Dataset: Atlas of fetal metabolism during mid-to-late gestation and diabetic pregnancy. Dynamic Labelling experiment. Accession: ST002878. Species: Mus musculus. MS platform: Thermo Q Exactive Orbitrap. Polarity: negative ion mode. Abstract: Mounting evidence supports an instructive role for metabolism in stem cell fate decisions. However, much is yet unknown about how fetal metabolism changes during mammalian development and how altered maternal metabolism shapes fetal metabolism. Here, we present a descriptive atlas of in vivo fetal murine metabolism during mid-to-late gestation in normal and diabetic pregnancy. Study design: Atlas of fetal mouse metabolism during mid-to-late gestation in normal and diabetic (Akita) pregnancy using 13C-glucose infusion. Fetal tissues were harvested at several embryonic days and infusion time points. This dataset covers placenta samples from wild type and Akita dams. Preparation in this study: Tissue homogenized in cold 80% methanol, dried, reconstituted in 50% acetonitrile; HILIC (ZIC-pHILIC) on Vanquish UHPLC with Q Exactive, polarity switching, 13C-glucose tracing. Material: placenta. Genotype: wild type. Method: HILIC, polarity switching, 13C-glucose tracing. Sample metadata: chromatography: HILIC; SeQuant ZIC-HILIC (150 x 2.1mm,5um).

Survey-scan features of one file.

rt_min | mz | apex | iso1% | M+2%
16.64 | 489.8517 | 9.4e3 | - | -
16.64 | 246.9417 | 8.9e3 | - | -
16.64 | 146.9861 | 7.7e3 | - | -
16.70 | 268.9238 | 1.9e5 | - | -
16.70 | 312.9135 | 1.4e5 | - | -
16.70 | 306.9209 | 3.0e4 | - | -
16.70 | 523.9381 | 2.8e4 | - | -
16.70 | 448.8358 | 2.7e4 | - | -
16.70 | 347.8848 | 2.6e4 | - | -
16.70 | 589.9096 | 2.5e4 | - | -
16.70 | 434.8526 | 2.4e4 | - | -
16.70 | 372.8920 | 2.3e4 | - | -
16.70 | 546.8229 | 2.1e4 | - | -
16.70 | 363.8660 | 2.0e4 | - | -
16.70 | 368.8822 | 1.6e4 | - | -
16.70 | 588.7876 | 1.6e4 | - | -
16.70 | 282.9107 | 1.4e4 | - | -
16.70 | 474.8469 | 1.3e4 | - | -
16.70 | 457.8208 | 1.3e4 | - | -
16.70 | 645.8755 | 1.3e4 | - | -
16.70 | 426.9743 | 1.2e4 | - | -
16.70 | 580.8109 | 1.1e4 | - | -
16.70 | 352.0027 | 1.1e4 | - | -
16.70 | 686.7093 | 9.0e3 | - | -
16.70 | 221.1174 | 8.0e3 | - | -
16.75 | 206.9489 | 2.0e5 | - | -
16.75 | 224.9148 | 3.7e4 | - | -
16.75 | 166.9561 | 2.9e4 | - | -
16.75 | 498.7981 | 2.6e4 | - | -
16.75 | 202.9515 | 2.1e4 | - | -
16.75 | 264.9077 | 2.0e4 | - | -
16.75 | 166.0604 | 1.7e4 | - | -
16.75 | 253.9263 | 1.6e4 | - | -
16.75 | 629.9023 | 1.4e4 | - | -
16.75 | 166.0457 | 1.4e4 | - | -
16.75 | 429.8371 | 1.1e4 | - | -
16.75 | 493.8102 | 9.0e3 | - | -
16.75 | 460.8238 | 8.2e3 | - | -
16.75 | 164.9631 | 8.0e3 | - | -
16.81 | 304.9003 | 2.2e4 | - | -
16.81 | 174.9609 | 1.4e4 | - | -
16.81 | 670.7360 | 1.0e4 | - | -
16.81 | 438.8638 | 1.0e4 | - | -
16.81 | 74.9951 | 1.0e4 | - | -
16.81 | 550.7862 | 9.1e3 | - | -
16.81 | 695.8739 | 9.1e3 | - | -
16.81 | 564.7700 | 8.5e3 | - | -
16.81 | 384.8747 | 8.0e3 | - | -
16.87 | 488.8285 | 1.8e4 | - | -
16.87 | 105.9346 | 1.5e4 | - | -
16.87 | 336.8985 | 1.4e4 | - | -
16.87 | 366.8872 | 1.1e4 | - | -
16.87 | 269.9280 | 9.5e3 | - | -
16.87 | 391.8669 | 8.0e3 | - | -
16.92 | 483.9458 | 4.2e4 | - | -
16.92 | 321.0106 | 3.2e4 | - | -
16.92 | 354.8608 | 7.8e3 | - | -
16.98 | 240.9490 | 3.2e4 | - | -
16.98 | 359.8902 | 1.9e4 | - | -
16.98 | 180.9597 | 1.8e4 | - | -
16.98 | 116.0784 | 1.0e4 | - | -
16.98 | 348.8817 | 9.7e3 | - | -
16.98 | 171.0763 | 8.3e3 | - | -
16.98 | 534.8127 | 7.9e3 | - | -
17.04 | 383.8627 | 7.7e3 | - | -
17.09 | 156.9071 | 9.4e4 | - | -
17.09 | 160.9086 | 3.2e4 | - | -
17.09 | 158.9074 | 3.2e4 | - | -
17.09 | 157.9080 | 2.0e4 | - | -
17.09 | 198.9355 | 1.3e4 | - | -
17.09 | 234.8848 | 1.1e4 | - | -
17.09 | 238.9283 | 1.0e4 | - | -
17.09 | 269.1026 | 8.5e3 | - | -
17.21 | 235.1806 | 9.3e3 | - | -
17.26 | 377.9818 | 8.3e4 | - | -
17.26 | 408.8599 | 1.0e4 | - | -
17.32 | 361.0030 | 1.9e4 | - | -
17.32 | 261.0675 | 8.8e3 | - | -
17.38 | 417.9744 | 6.0e4 | - | -
17.38 | 482.8231 | 4.3e4 | 20 | -
17.38 | 343.8695 | 2.8e4 | - | -
17.38 | 558.7646 | 1.1e4 | - | -
17.44 | 382.8641 | 4.7e4 | - | -
17.44 | 477.8177 | 1.1e4 | - | -
17.44 | 189.9415 | 8.8e3 | - | -
17.49 | 582.7825 | 1.6e4 | - | -
17.49 | 293.8902 | 9.3e3 | - | -
17.55 | 296.9074 | 1.3e4 | - | -
17.60 | 158.9428 | 1.4e4 | - | -
17.60 | 548.7948 | 1.1e4 | - | -
17.60 | 141.0544 | 1.0e4 | - | -
17.60 | 136.9351 | 7.9e3 | - | -
17.66 | 311.1680 | 1.6e4 | - | -
17.66 | 234.9205 | 1.4e4 | - | -
17.66 | 94.9822 | 1.4e4 | - | -
17.66 | 195.0499 | 1.0e4 | - | -
17.66 | 417.1788 | 9.4e3 | - | -
17.72 | 598.7571 | 1.1e4 | - | -
17.77 | 125.8989 | 1.0e4 | - | -
17.77 | 220.9175 | 7.6e3 | - | -
